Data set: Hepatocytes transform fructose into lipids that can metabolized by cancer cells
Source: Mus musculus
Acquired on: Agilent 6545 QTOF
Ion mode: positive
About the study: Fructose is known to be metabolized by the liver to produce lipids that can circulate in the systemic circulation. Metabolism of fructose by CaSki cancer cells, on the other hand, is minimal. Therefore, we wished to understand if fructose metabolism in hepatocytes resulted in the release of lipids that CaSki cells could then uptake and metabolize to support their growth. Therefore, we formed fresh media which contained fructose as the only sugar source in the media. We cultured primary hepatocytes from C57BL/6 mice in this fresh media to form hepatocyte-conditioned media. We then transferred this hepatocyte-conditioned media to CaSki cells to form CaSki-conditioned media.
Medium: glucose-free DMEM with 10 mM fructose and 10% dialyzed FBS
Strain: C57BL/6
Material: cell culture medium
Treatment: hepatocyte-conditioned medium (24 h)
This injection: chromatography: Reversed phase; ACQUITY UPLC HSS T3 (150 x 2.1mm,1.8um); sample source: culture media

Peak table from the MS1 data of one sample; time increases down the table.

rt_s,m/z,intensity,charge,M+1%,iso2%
262,639.9,4.7e2,-,-,-
263,811.6,5.4e2,-,-,-
264,804.5,3.6e2,-,-,-
264,848.5,3.2e2,-,-,-
264,990.7,3.2e2,-,-,-
264,1166.7,3.1e2,-,-,-
264,544.5,3.0e2,-,-,-
267,617.9,3.1e2,-,-,-
268,572.4,2.7e2,-,-,-
268,354.3,4.6e2,-,-,-
268,892.5,2.9e2,-,-,-
269,767.5,5.5e2,-,-,-
269,459.5,4.5e2,-,-,-
270,566.8,3.1e2,-,-,-
270,394.3,5.0e2,-,-,-
271,573.4,5.2e2,-,-,-
271,265.3,3.4e2,-,-,-
272,595.4,4.0e2,-,-,-
273,595.9,5.2e2,-,-,-
273,290.2,4.6e2,-,-,-
273,672.4,3.2e2,-,-,-
274,214.9,3.1e2,-,-,-
274,1166.7,2.9e2,-,-,-
274,990.7,2.7e2,-,-,-
275,644.5,5.6e2,-,-,-
275,521.3,3.6e2,-,-,-
276,383.1,3.5e2,-,-,-
277,1496.6,4.2e2,-,-,-
277,573.9,4.0e2,-,-,-
277,369.1,5.9e2,-,-,-
277,1342.7,2.4e2,-,-,-
278,551.3,4.8e2,-,-,-
279,588.8,3.9e2,-,-,-
279,786.8,3.8e2,-,-,-
279,534.3,3.7e2,-,-,-
280,655.3,3.9e2,-,-,-
281,814.8,3.2e2,-,-,-
282,529.4,5.9e2,-,-,-
282,1040.6,3.5e2,-,-,-
282,484.4,3.3e2,-,-,-
284,700.4,2.3e2,-,-,-
284,557.4,4.1e2,-,-,-
285,591.4,5.5e2,-,-,-
285,672.4,3.4e2,-,-,-
286,296.3,5.9e2,-,-,-
286,400.4,3.7e2,-,-,-
287,279.3,4.4e2,-,-,-
288,572.4,3.8e2,-,-,-
288,1496.6,2.8e2,-,-,-
289,1518.6,2.6e2,-,-,-
289,501.4,4.1e2,-,-,-
290,996.6,5.3e2,1,74,-
290,390.9,3.8e2,-,-,-
290,1078.8,3.4e2,-,-,-
291,588.8,3.9e2,-,-,-
292,412.9,3.6e2,-,-,-
292,672.4,3.4e2,-,-,-
292,616.5,2.7e2,-,-,-
294,484.4,3.5e2,-,-,-
296,704.9,3.6e2,-,-,-
297,333.0,3.5e2,-,-,-
298,1166.7,2.9e2,-,-,-
302,909.6,4.1e2,-,-,-
302,390.9,3.5e2,-,-,-
302,1078.8,3.1e2,-,-,-
302,214.9,4.8e2,-,-,-
303,638.8,3.8e2,-,-,-
303,284.3,3.6e2,-,-,-
304,865.5,4.7e2,-,-,-
304,543.3,3.2e2,-,-,-
304,764.8,2.9e2,-,-,-
304,257.3,2.8e2,-,-,-
305,528.4,3.1e2,-,-,-
305,458.3,5.8e2,-,-,-
306,1166.7,3.5e2,-,-,-
306,236.9,2.9e2,-,-,-
308,1342.7,3.3e2,-,-,-
308,704.9,2.9e2,-,-,-
310,380.3,4.3e2,-,-,-
310,820.5,5.8e2,1,60,-
311,1496.6,3.1e2,-,-,-
312,257.3,3.9e2,-,-,-
313,312.3,5.4e2,-,-,-
313,528.4,3.0e2,-,-,-
314,1012.7,2.4e2,-,-,-
315,702.5,3.2e2,-,-,-
315,462.8,2.5e2,-,-,-
316,716.4,4.3e2,-,-,-
316,501.4,3.1e2,-,-,-
316,786.8,2.4e2,-,-,-
317,777.5,3.2e2,-,-,-
317,263.2,2.5e2,-,-,-
317,322.2,3.6e2,-,-,-
317,672.4,2.6e2,-,-,-
318,776.5,4.9e2,-,-,-
319,638.8,4.9e2,-,-,-
319,390.9,4.5e2,-,-,-
319,600.5,3.8e2,-,-,-
320,732.4,4.4e2,-,-,-
321,214.9,3.8e2,-,-,-
321,702.5,3.2e2,-,-,-
322,1342.7,3.2e2,-,-,-
322,936.6,2.8e2,-,-,-
324,616.5,2.9e2,-,-,-
327,556.4,4.1e2,-,-,-
327,521.3,3.0e2,-,-,-
327,515.4,3.7e2,-,-,-
328,688.4,3.2e2,-,-,-
330,610.8,3.4e2,-,-,-
330,658.5,5.2e2,-,-,-
330,786.8,3.0e2,-,-,-
330,820.5,2.6e2,-,-,-
332,1166.7,3.7e2,-,-,-
332,501.4,3.4e2,-,-,-
334,512.4,5.4e2,-,-,-
334,484.4,3.2e2,-,-,-
334,804.5,5.3e2,-,-,-
334,462.8,2.9e2,-,-,-
335,672.4,3.9e2,-,-,-
335,1496.6,3.1e2,-,-,-
335,214.9,3.0e2,-,-,-
335,588.8,3.8e2,-,-,-
336,528.4,2.7e2,-,-,-
336,434.8,2.8e2,-,-,-
338,936.6,3.2e2,-,-,-
340,468.4,4.4e2,-,-,-
340,257.3,4.0e2,-,-,-
341,484.4,3.5e2,-,-,-
342,672.4,3.4e2,-,-,-
342,462.8,3.4e2,-,-,-
342,412.9,3.8e2,-,-,-
344,515.4,4.2e2,-,-,-
344,572.4,3.9e2,-,-,-
344,528.4,3.6e2,-,-,-
346,556.4,3.4e2,-,-,-
346,286.3,5.2e2,-,-,-
347,264.9,3.0e2,-,-,-
348,440.4,3.1e2,-,-,-
348,336.3,3.7e2,-,-,-
348,616.5,3.4e2,-,-,-
349,293.3,5.1e2,-,-,-
350,512.4,4.3e2,-,-,-
350,424.4,3.9e2,-,-,-
352,628.4,2.4e2,-,-,-
353,214.9,3.1e2,-,-,-
353,377.3,2.9e2,-,-,-
354,1342.7,3.1e2,-,-,-
354,864.5,2.9e2,-,-,-
355,528.4,4.1e2,-,-,-
355,521.3,3.6e2,-,-,-
355,936.6,2.6e2,-,-,-
356,357.4,5.1e2,-,-,-
357,336.3,3.3e2,-,-,-
357,468.4,4.6e2,-,-,-
358,820.5,2.8e2,-,-,-
360,902.8,3.9e2,-,-,-
360,660.5,2.8e2,-,-,-
361,1320.7,4.3e2,-,-,-
361,394.4,5.6e2,-,-,-
361,610.8,4.2e2,-,-,-
362,786.8,2.5e2,-,-,-
362,501.4,3.2e2,-,-,-
362,616.5,3.2e2,-,-,-
363,424.4,4.4e2,-,-,-
365,864.5,3.2e2,-,-,-
365,820.5,2.7e2,-,-,-
366,257.3,3.0e2,-,-,-
366,902.8,2.6e2,-,-,-
367,377.3,3.9e2,-,-,-
367,892.5,3.8e2,-,-,-
367,936.6,2.7e2,-,-,-
368,908.6,2.9e2,-,-,-
369,572.4,3.7e2,-,-,-
370,390.9,3.2e2,-,-,-
371,380.3,2.9e2,-,-,-
372,337.3,5.6e2,-,-,-
373,658.5,3.8e2,-,-,-
373,484.4,3.1e2,-,-,-
373,434.8,2.8e2,-,-,-
374,588.8,4.0e2,-,-,-
374,572.4,3.9e2,-,-,-
375,786.8,3.0e2,-,-,-
376,298.3,4.0e2,-,-,-
378,908.6,3.6e2,-,-,-
379,588.8,3.3e2,-,-,-
380,484.4,3.5e2,-,-,-
380,438.4,3.0e2,-,-,-
381,614.5,5.1e2,-,-,-
381,573.4,2.5e2,-,-,-
381,836.8,2.9e2,-,-,-
382,489.2,4.9e2,-,-,-
382,390.9,3.7e2,-,-,-
383,572.4,3.9e2,-,-,-
383,820.5,2.9e2,-,-,-
383,528.4,3.4e2,-,-,-
384,321.2,3.6e2,-,-,-
384,952.6,3.4e2,-,-,-
384,864.5,4.2e2,-,-,-
384,430.4,3.3e2,-,-,-
387,434.8,4.3e2,-,-,-
388,257.3,3.1e2,-,-,-
389,616.5,3.5e2,-,-,-
389,515.4,3.5e2,-,-,-
389,440.4,3.4e2,-,-,-
390,892.5,4.1e2,-,-,-
390,1342.7,2.8e2,-,-,-
391,439.4,5.5e2,-,-,-
391,1166.7,4.5e2,-,-,-
391,501.4,2.8e2,-,-,-
393,237.1,3.8e2,-,-,-
394,672.4,4.2e2,-,-,-
394,486.3,3.0e2,-,-,-
395,257.3,3.1e2,-,-,-
395,616.5,2.8e2,-,-,-
395,1188.7,2.8e2,-,-,-
397,1298.7,4.1e2,-,-,-
397,760.5,4.9e2,-,-,-
397,572.4,3.3e2,-,-,-
398,214.9,2.8e2,-,-,-
399,1342.7,2.8e2,-,-,-
399,484.4,4.2e2,-,-,-
399,952.6,4.1e2,-,-,-
400,1100.8,3.2e2,-,-,-
400,864.5,3.7e2,-,-,-
400,281.3,3.4e2,-,-,-
400,390.9,2.8e2,-,-,-
401,776.5,3.2e2,-,-,-
401,264.9,3.1e2,-,-,-
402,434.8,3.5e2,-,-,-
403,425.2,3.1e2,-,-,-
403,588.8,3.2e2,-,-,-
404,293.3,4.5e2,-,-,-
405,515.4,2.4e2,-,-,-
408,321.2,4.7e2,-,-,-
408,572.4,3.4e2,-,-,-
408,590.4,2.8e2,-,-,-
409,820.5,3.2e2,-,-,-
409,660.7,2.9e2,-,-,-
410,1298.7,4.0e2,-,-,-
410,952.6,3.1e2,-,-,-
410,438.4,4.9e2,-,-,-
410,588.8,3.6e2,-,-,-
410,610.8,3.3e2,-,-,-
411,616.5,2.9e2,-,-,-
412,936.6,2.8e2,-,-,-
413,1342.7,2.5e2,-,-,-
413,515.4,2.7e2,-,-,-
416,786.8,4.1e2,-,-,-
417,543.3,2.7e2,-,-,-
418,1012.7,3.0e2,-,-,-
418,440.4,3.5e2,-,-,-
419,214.9,3.7e2,-,-,-
419,501.4,2.5e2,-,-,-
420,848.5,4.9e2,-,-,-
421,588.8,2.8e2,-,-,-
421,257.3,3.4e2,-,-,-
421,722.5,3.0e2,-,-,-
421,1342.7,2.5e2,-,-,-
424,484.4,3.6e2,-,-,-
425,214.9,3.1e2,-,-,-
425,434.8,3.6e2,-,-,-
426,786.8,2.7e2,-,-,-
428,528.9,5.6e2,-,-,-
428,864.5,4.4e2,-,-,-
428,412.9,4.7e2,-,-,-
429,236.9,3.1e2,-,-,-
430,952.6,2.9e2,-,-,-
430,425.2,2.9e2,-,-,-
432,1012.7,3.6e2,-,-,-
432,528.4,3.5e2,-,-,-
432,836.8,3.4e2,-,-,-
432,660.5,2.8e2,-,-,-
433,572.4,2.7e2,-,-,-
433,1100.8,3.3e2,-,-,-
434,473.4,2.8e2,-,-,-
434,672.4,3.9e2,-,-,-
435,588.8,3.2e2,-,-,-
435,660.8,3.5e2,-,-,-
436,390.9,3.3e2,-,-,-
436,936.6,3.1e2,-,-,-
437,786.8,2.8e2,-,-,-
437,528.9,3.7e2,-,-,-
439,616.5,3.8e2,-,-,-
439,484.4,3.5e2,-,-,-
439,908.6,2.6e2,-,-,-
440,214.9,4.3e2,-,-,-
440,820.5,4.0e2,-,-,-
443,257.3,3.1e2,-,-,-
444,727.4,3.5e2,-,-,-
444,678.5,2.8e2,-,-,-
445,572.4,4.0e2,-,-,-
445,628.5,2.6e2,-,-,-
446,588.8,3.5e2,-,-,-
446,697.3,4.6e2,-,-,-
446,716.4,3.0e2,-,-,-
447,908.6,2.7e2,-,-,-
447,753.4,3.9e2,-,-,-
447,430.4,3.2e2,-,-,-
448,990.7,4.9e2,-,-,-
452,434.8,3.0e2,-,-,-
453,610.8,4.7e2,-,-,-
454,616.5,3.2e2,-,-,-
454,354.3,2.5e2,-,-,-
455,1188.7,2.4e2,-,-,-
456,473.4,3.9e2,-,-,-
456,820.5,3.6e2,-,-,-
457,660.6,3.0e2,-,-,-
458,588.8,3.4e2,-,-,-
459,1012.7,3.0e2,-,-,-
459,1320.7,2.7e2,-,-,-
459,528.4,4.2e2,-,-,-
459,716.4,3.8e2,-,-,-
460,430.4,4.8e2,-,-,-
460,412.9,4.5e2,-,-,-
460,354.3,4.2e2,-,-,-
461,540.4,4.2e2,-,-,-
461,1166.7,4.0e2,-,-,-
461,908.6,2.9e2,-,-,-
461,521.3,2.7e2,-,-,-
462,257.3,4.2e2,-,-,-
462,528.9,3.6e2,-,-,-
463,584.5,3.2e2,-,-,-
463,484.4,4.6e2,-,-,-
463,214.9,4.0e2,-,-,-
464,1100.8,4.0e2,-,-,-
464,1342.7,2.7e2,-,-,-
466,848.5,3.9e2,-,-,-
466,236.9,3.4e2,-,-,-
466,936.6,2.7e2,-,-,-
468,660.5,3.7e2,-,-,-
469,610.8,3.9e2,-,-,-
469,588.8,2.9e2,-,-,-
469,864.5,2.8e2,-,-,-
469,756.4,2.6e2,-,-,-
470,496.4,4.4e2,-,-,-
471,473.4,4.5e2,-,-,-
471,540.4,3.8e2,-,-,-
471,265.3,3.1e2,-,-,-
472,440.4,3.5e2,-,-,-
472,820.5,3.1e2,-,-,-
473,660.8,4.3e2,-,-,-
473,484.4,3.2e2,-,-,-
473,285.2,2.9e2,-,-,-
474,528.4,3.8e2,-,-,-
474,616.5,2.9e2,-,-,-
474,672.4,2.8e2,-,-,-
475,257.3,3.0e2,-,-,-
476,434.8,3.3e2,-,-,-
478,284.3,3.1e2,-,-,-
480,572.4,3.4e2,-,-,-
480,820.5,3.2e2,-,-,-
480,1320.7,3.0e2,-,-,-
480,588.8,2.9e2,-,-,-
481,936.6,2.7e2,-,-,-
481,1100.8,2.3e2,-,-,-
481,452.4,3.5e2,-,-,-
481,528.9,3.2e2,-,-,-
482,836.8,3.7e2,-,-,-
483,412.9,4.4e2,-,-,-
483,610.8,3.6e2,-,-,-
484,376.3,5.8e2,-,-,-
484,455.4,4.0e2,-,-,-
484,564.6,3.1e2,-,-,-
485,336.3,5.5e2,-,-,-
486,588.8,4.1e2,-,-,-
486,1188.7,3.0e2,-,-,-
486,214.9,4.5e2,-,-,-
487,434.8,3.5e2,-,-,-
487,660.8,3.3e2,-,-,-
487,1342.7,2.7e2,-,-,-
487,892.5,3.5e2,-,-,-
488,632.8,3.3e2,-,-,-
489,473.4,3.8e2,-,-,-
489,864.5,2.7e2,-,-,-
490,257.3,4.5e2,-,-,-
490,836.8,3.5e2,-,-,-
492,434.8,3.7e2,-,-,-
492,214.9,2.3e2,-,-,-
493,660.6,3.1e2,-,-,-
493,672.4,2.7e2,-,-,-
494,610.8,3.6e2,-,-,-
494,484.4,3.1e2,-,-,-
495,376.3,3.8e2,-,-,-
495,456.8,3.1e2,-,-,-
495,1012.7,3.5e2,-,-,-
496,660.8,4.3e2,-,-,-
500,616.5,3.5e2,-,-,-
500,936.6,2.8e2,-,-,-
500,588.8,2.5e2,-,-,-
500,733.5,2.7e2,-,-,-
501,1166.7,3.4e2,-,-,-
501,572.4,2.9e2,-,-,-
502,214.9,3.7e2,-,-,-
502,528.4,2.7e2,-,-,-
503,711.5,3.7e2,-,-,-
505,236.9,2.7e2,-,-,-
506,452.4,3.3e2,-,-,-
506,1166.7,3.2e2,-,-,-
506,528.4,3.2e2,-,-,-
509,689.5,5.2e2,-,-,-
